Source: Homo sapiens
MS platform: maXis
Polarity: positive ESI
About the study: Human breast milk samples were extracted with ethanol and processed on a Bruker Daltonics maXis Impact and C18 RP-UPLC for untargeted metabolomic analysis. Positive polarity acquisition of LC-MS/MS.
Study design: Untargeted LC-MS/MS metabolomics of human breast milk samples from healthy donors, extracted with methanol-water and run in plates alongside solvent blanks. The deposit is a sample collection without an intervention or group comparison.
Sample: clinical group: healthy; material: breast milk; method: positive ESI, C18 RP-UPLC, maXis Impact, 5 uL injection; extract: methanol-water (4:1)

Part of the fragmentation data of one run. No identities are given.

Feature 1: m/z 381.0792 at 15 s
- 109.030 4
- 138.051 4
- 178.036 3
- 381.080 100

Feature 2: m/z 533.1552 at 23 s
- 97.030 2
- 170.033 2
- 182.032 16
- 191.038 36
- 192.038 2
- 200.044 30
- 209.055 3
- 219.019 2
- 242.053 5
- 251.059 4
- 254.055 2
- 261.027 8
- 262.032 3
- 263.060 37
- 272.065 46
- 273.067 2
- 279.038 13
- 281.072 23
- 321.049 15
- 323.081 5
- 332.084 4
- 344.086 11
- 353.091 43
- 354.094 4
- 362.097 100
- 363.060 6
- 363.096 6
- 364.095 4
- 381.071 4

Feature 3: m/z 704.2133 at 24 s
- 145.049 4
- 163.060 12
- 325.112 5
- 353.091 4
- 362.097 27
- 363.100 3
- 365.105 100
- 366.111 6

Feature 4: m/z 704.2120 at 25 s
- 145.049 4
- 163.060 13
- 272.065 3
- 325.113 5
- 353.091 5
- 362.097 25
- 365.105 100
- 366.108 6

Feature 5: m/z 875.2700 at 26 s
- 353.090 4
- 362.097 100
- 363.098 8
- 533.155 13
- 533.654 4
- 534.158 2

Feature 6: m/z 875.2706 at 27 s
- 353.093 4
- 362.097 100
- 363.100 9
- 364.094 3
- 533.155 13
- 533.656 5

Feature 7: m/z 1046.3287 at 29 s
- 163.061 3
- 325.115 5
- 343.122 4
- 362.097 100
- 363.099 9
- 365.105 14
- 533.155 39
- 533.658 17
- 534.157 4
- 534.667 2

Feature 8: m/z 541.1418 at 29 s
- 97.025 10
- 127.036 8
- 138.045 6
- 145.049 19
- 163.055 6
- 174.968 7
- 186.967 12
- 198.967 10
- 199.021 8
- 210.967 14
- 216.981 15
- 234.989 11
- 275.007 7
- 277.001 100
- 278.003 8
- 279.000 9
- 289.001 18
- 290.999 7
- 295.011 12
- 296.008 11
- 301.013 8
- 319.010 11
- 337.021 38
- 338.028 8
- 349.018 10
- 352.082 16
- 361.072 12
- 365.101 10
- 370.081 12
- 379.033 44
- 380.034 8
- 381.038 8
- 397.046 66
- 398.041 7
- 399.042 10
- 456.052 10

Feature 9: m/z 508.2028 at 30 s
- 103.055 3
- 120.080 100
- 121.083 5
- 127.037 3
- 131.048 6
- 145.050 4
- 149.060 6
- 166.086 55
- 167.091 3
- 365.104 11

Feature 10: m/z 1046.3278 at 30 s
- 163.061 6
- 325.116 6
- 343.127 4
- 362.097 100
- 363.100 13
- 364.092 4
- 365.107 20
- 366.139 2
- 533.156 48
- 533.654 14
- 534.154 8
- 534.654 4
- 704.716 2

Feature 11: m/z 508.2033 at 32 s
- 85.026 2
- 103.056 5
- 104.060 3
- 120.080 100
- 121.084 6
- 130.060 3
- 131.049 4
- 149.058 14
- 163.062 9
- 166.086 85
- 167.090 6
- 170.100 3
- 170.127 2
- 185.043 2
- 191.044 4
- 196.973 2
- 204.087 7
- 215.083 2
- 237.075 2
- 264.061 3
- 281.039 3
- 365.106 17
- 370.078 2
- 387.053 2

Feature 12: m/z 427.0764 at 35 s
- 97.026 7
- 112.992 6
- 131.004 6
- 135.000 6
- 136.117 5
- 147.017 7
- 158.999 9
- 161.007 9
- 170.998 13
- 177.006 11
- 179.028 6
- 184.034 15
- 186.962 7
- 189.006 17
- 189.965 5
- 194.995 15
- 195.025 5
- 198.013 6
- 201.007 21
- 207.014 5
- 219.016 13
- 231.028 5
- 237.027 8
- 242.066 8
- 242.099 7
- 243.025 5
- 261.027 54
- 262.024 5
- 264.079 7
- 279.039 100
- 281.053 6
- 289.046 5
- 295.043 6
- 297.042 6
- 302.119 5
- 321.051 8

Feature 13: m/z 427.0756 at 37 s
- 99.041 7
- 134.988 4
- 141.022 6
- 155.955 5
- 158.998 6
- 161.013 4
- 170.994 19
- 182.994 4
- 185.013 6
- 189.004 8
- 191.047 4
- 195.012 4
- 195.973 5
- 201.008 10
- 207.020 12
- 210.007 6
- 219.025 4
- 219.189 4
- 229.041 4
- 237.025 5
- 245.054 4
- 261.032 41
- 261.085 5
- 262.036 7
- 263.053 5
- 264.067 5
- 270.036 5
- 279.038 100
- 281.040 4
- 285.999 4
- 297.057 5
- 321.043 4
- 363.062 4
- 365.960 3
- 387.124 4

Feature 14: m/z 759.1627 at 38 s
- 155.002 6
- 163.060 6
- 204.091 6
- 239.021 6
- 261.030 33
- 262.030 8
- 279.038 60
- 297.062 5
- 321.051 83
- 327.231 6
- 333.045 7
- 344.014 5
- 362.096 6
- 366.148 8
- 375.058 6
- 396.978 5
- 417.047 37
- 418.050 14
- 419.048 9
- 419.134 6
- 425.993 5
- 435.056 36
- 437.049 15
- 438.058 10
- 441.088 9
- 459.058 6
- 480.144 5
- 483.100 100
- 483.146 17
- 484.108 24
- 485.110 7
- 506.870 5
- 540.031 5
- 603.143 35
- 604.141 11
- 662.957 5

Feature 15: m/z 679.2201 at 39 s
- 183.039 2
- 234.991 2
- 255.062 3
- 305.086 3
- 321.055 4
- 323.044 3
- 337.105 12
- 338.109 3
- 362.095 3
- 365.107 100
- 366.110 15
- 367.116 5
- 381.067 3
- 425.504 2
- 435.121 3
- 450.033 2
- 508.655 2
- 632.234 2

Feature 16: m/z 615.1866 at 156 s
- 108.047 4
- 256.020 3
- 269.973 3
- 282.951 4
- 301.073 26
- 315.006 3
- 337.105 100
- 338.109 27
- 339.103 5
- 353.952 5
- 365.071 3
- 383.461 3
- 409.914 3
- 414.937 5
- 417.065 3
- 417.091 3
- 417.927 4
- 437.439 3
- 444.803 4
- 477.042 3
- 503.560 5
- 524.070 4
- 524.891 4
- 575.392 3

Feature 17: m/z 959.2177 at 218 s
- 171.113 6
- 183.150 35
- 184.151 6
- 189.122 4
- 211.143 22
- 240.139 3
- 286.176 100
- 287.180 6
- 385.251 7
- 587.252 3
- 644.309 3
- 680.810 3
- 726.047 3
- 729.357 3
- 763.855 3
- 773.376 3
- 780.675 3
- 787.885 4
- 808.015 3
- 830.396 3
- 830.655 3
- 858.411 7
- 858.648 5
- 858.899 4
- 859.417 3
- 859.662 3
- 888.194 3
- 955.756 3

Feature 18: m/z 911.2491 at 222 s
- 120.079 17
- 183.150 37
- 191.116 7
- 211.144 24
- 233.167 25
- 259.092 5
- 261.156 22
- 263.177 6
- 268.163 5
- 284.162 7
- 286.175 100
- 287.180 18
- 332.190 5
- 337.098 6
- 350.922 5
- 385.242 10
- 443.209 9
- 472.248 6
- 487.205 5
- 495.921 6
- 515.293 6
- 527.793 9
- 604.637 6
- 628.324 6
- 628.887 6
- 670.957 6
- 681.759 5
- 700.901 5
- 724.885 7
- 743.667 7
- 788.410 6
- 812.063 7
- 887.173 6
- 889.539 6
- 902.673 7
- 906.143 5

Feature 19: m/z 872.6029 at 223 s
- 86.096 17
- 102.053 7
- 129.101 10
- 149.071 7
- 157.133 45
- 181.064 8
- 183.149 36
- 185.126 14
- 186.093 8
- 211.142 36
- 212.116 7
- 244.086 8
- 254.160 8
- 285.193 9
- 286.176 100
- 287.179 42
- 288.178 8
- 314.192 8
- 315.137 10
- 331.072 8
- 428.220 12
- 506.238 8
- 521.777 9
- 550.790 8
- 585.359 8
- 608.006 8
- 629.692 7
- 657.413 8
- 660.101 7
- 686.404 12
- 703.859 8
- 775.383 8
- 815.940 8
- 820.963 7
- 832.400 7

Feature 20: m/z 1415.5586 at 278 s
- 183.149 65
- 185.164 42
- 211.146 38
- 213.157 47
- 226.120 31
- 310.213 100
- 311.216 30
- 325.187 13
- 354.175 39
- 395.303 18
- 415.254 9
- 423.297 47
- 424.301 12
- 448.228 13
- 453.246 54
- 454.251 11
- 529.296 9
- 552.315 49
- 553.308 11
- 666.357 11
- 862.474 15
- 863.478 12
- 894.017 9
- 974.611 12
- 1143.641 10
- 1308.498 10
- 1308.760 10
- 1361.011 14
- 1361.253 18
- 1361.514 20
- 1361.761 18
- 1361.990 13
- 1362.277 12
- 1413.800 13
- 1414.054 26
- 1415.563 10

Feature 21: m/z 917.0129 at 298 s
- 101.070 14
- 110.071 26
- 129.104 20
- 183.148 63
- 197.127 16
- 198.123 13
- 205.114 13
- 211.145 23
- 212.143 13
- 217.131 17
- 226.120 100
- 226.154 21
- 227.124 33
- 230.117 13
- 245.131 17
- 261.119 12
- 282.181 14
- 323.171 29
- 325.188 15
- 327.166 27
- 339.202 24
- 354.178 28
- 356.196 12
- 436.251 22
- 470.246 25
- 507.216 18
- 511.297 20
- 549.330 13
- 598.308 13
- 604.335 13
- 624.375 35
- 697.372 14
- 698.381 17
- 729.413 22
- 812.438 13
- 904.483 13

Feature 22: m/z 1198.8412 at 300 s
- 101.073 10
- 183.148 26
- 199.113 9
- 211.142 23
- 226.119 100
- 244.164 9
- 257.123 15
- 309.158 14
- 323.168 15
- 324.224 12
- 328.163 10
- 342.183 19
- 388.172 14
- 409.259 10
- 436.256 41
- 440.254 12
- 453.239 16
- 469.284 18
- 511.286 26
- 598.303 10
- 624.383 23
- 640.385 15
- 640.875 10
- 687.378 81
- 687.881 53
- 688.393 17
- 688.882 12
- 697.370 11
- 841.456 12
- 946.517 12
- 946.552 12
- 999.062 9
- 1059.610 26
- 1060.610 14
- 1143.644 10
- 1190.936 10

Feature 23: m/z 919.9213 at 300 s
- 110.072 16
- 129.102 19
- 169.134 20
- 183.149 59
- 198.123 21
- 200.140 10
- 211.144 38
- 212.142 13
- 217.134 10
- 226.118 100
- 226.156 19
- 227.121 16
- 233.129 10
- 245.129 14
- 257.122 13
- 309.154 12
- 323.172 30
- 327.168 19
- 354.177 25
- 355.177 15
- 388.162 10
- 436.256 16
- 453.246 15
- 470.245 16
- 507.223 14
- 511.287 23
- 552.317 12
- 565.311 11
- 598.308 10
- 604.331 12
- 624.369 20
- 625.375 10
- 697.367 18
- 729.410 14
- 862.472 13
- 873.552 11

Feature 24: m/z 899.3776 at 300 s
- 101.071 21
- 136.075 16
- 169.133 19
- 181.097 24
- 183.149 45
- 198.124 30
- 211.145 46
- 212.143 20
- 217.134 16
- 226.118 100
- 226.154 27
- 227.126 17
- 228.131 18
- 245.134 15
- 268.129 23
- 323.168 42
- 324.228 17
- 339.207 21
- 354.182 20
- 356.191 20
- 436.252 35
- 437.258 21
- 440.246 25
- 449.243 18
- 453.253 24
- 469.278 15
- 470.246 16
- 484.785 19
- 507.223 25
- 511.281 25
- 523.329 15
- 598.302 17
- 624.367 37
- 631.368 19
- 687.879 23
- 697.375 21

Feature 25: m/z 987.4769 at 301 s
- 110.072 12
- 115.086 12
- 169.134 16
- 183.148 55
- 198.124 23
- 211.143 58
- 212.144 16
- 226.118 100
- 226.154 25
- 227.122 13
- 245.128 14
- 257.122 13
- 309.156 14
- 323.171 26
- 327.167 22
- 339.202 21
- 354.176 25
- 436.253 24
- 440.253 12
- 453.244 19
- 470.243 15
- 507.222 20
- 511.287 34
- 533.314 12
- 574.830 15
- 583.836 13
- 598.306 18
- 624.371 30
- 626.376 13
- 640.377 30
- 640.875 14
- 697.371 12
- 729.404 13
- 753.439 13
- 862.479 12
- 903.252 12

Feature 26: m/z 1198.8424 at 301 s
- 101.073 22
- 183.149 55
- 198.124 22
- 211.144 59
- 226.117 100
- 257.124 17
- 294.175 19
- 323.177 29
- 327.176 21
- 408.258 24
- 422.242 31
- 436.256 71
- 438.264 17
- 442.244 20
- 452.288 20
- 453.251 23
- 469.274 34
- 470.242 39
- 511.284 39
- 512.294 16
- 598.302 36
- 599.299 21
- 606.357 20
- 624.368 30
- 625.367 17
- 640.386 20
- 641.372 17
- 687.389 46
- 687.888 49
- 753.433 18
- 946.528 17
- 1016.605 16
- 1059.611 49
- 1060.605 25
- 1144.653 22
- 1165.125 18

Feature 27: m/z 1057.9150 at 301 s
- 110.071 20
- 129.102 15
- 169.136 17
- 183.147 77
- 198.126 42
- 211.143 61
- 212.144 14
- 217.130 15
- 226.119 100
- 226.152 20
- 252.111 19
- 280.164 17
- 298.179 16
- 323.170 35
- 325.188 15
- 327.164 34
- 339.199 22
- 354.177 26
- 436.252 25
- 437.254 19
- 440.254 25
- 448.228 16
- 453.241 17
- 470.248 16
- 507.224 16
- 511.286 27
- 598.303 23
- 624.370 28
- 697.368 19
- 729.413 15
- 784.939 17
- 862.481 16
- 873.548 16
- 905.481 16
- 946.530 17
- 947.524 14

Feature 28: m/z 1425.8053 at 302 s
- 183.149 47
- 198.124 21
- 211.144 29
- 226.118 100
- 226.152 14
- 227.121 21
- 309.154 13
- 323.170 27
- 327.167 29
- 339.201 13
- 356.195 12
- 408.258 23
- 436.254 83
- 437.258 19
- 440.247 20
- 470.245 18
- 511.287 32
- 598.303 22
- 624.372 30
- 625.369 12
- 640.377 17
- 640.882 16
- 697.370 16
- 753.437 14
- 893.484 15
- 1016.077 15
- 1059.616 14
- 1060.617 12
- 1165.398 15
- 1189.914 12
- 1190.162 25
- 1190.417 28
- 1190.666 15
- 1354.088 14
- 1354.429 12
- 1354.761 13

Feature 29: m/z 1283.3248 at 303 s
- 110.070 15
- 183.150 47
- 198.123 13
- 211.142 53
- 226.120 100
- 226.157 15
- 257.125 20
- 323.172 45
- 327.167 22
- 356.191 20
- 367.233 19
- 388.173 19
- 408.264 25
- 415.263 15
- 436.257 70
- 437.258 24
- 440.251 19
- 452.283 14
- 470.247 18
- 484.788 15
- 493.275 14
- 511.285 36
- 598.302 43
- 606.362 16
- 624.385 20
- 640.390 21
- 697.366 22
- 753.436 14
- 862.474 14
- 893.481 20
- 893.991 16
- 1015.825 24
- 1059.615 19
- 1060.618 17
- 1190.157 15
- 1279.907 14

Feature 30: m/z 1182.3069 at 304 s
- 115.087 16
- 183.143 24
- 198.130 17
- 211.144 36
- 226.118 100
- 227.120 22
- 309.155 15
- 323.173 20
- 327.166 17
- 339.202 30
- 341.187 34
- 426.230 13
- 436.253 38
- 437.251 12
- 448.230 16
- 453.250 15
- 470.242 13
- 473.767 15
- 483.287 15
- 493.270 14
- 507.225 17
- 511.290 26
- 572.326 22
- 598.311 16
- 599.293 17
- 622.381 14
- 624.369 22
- 697.368 17
- 753.446 23
- 905.487 15
- 939.518 18
- 956.285 16
- 1015.808 16
- 1059.611 27
- 1060.596 20
- 1144.624 14
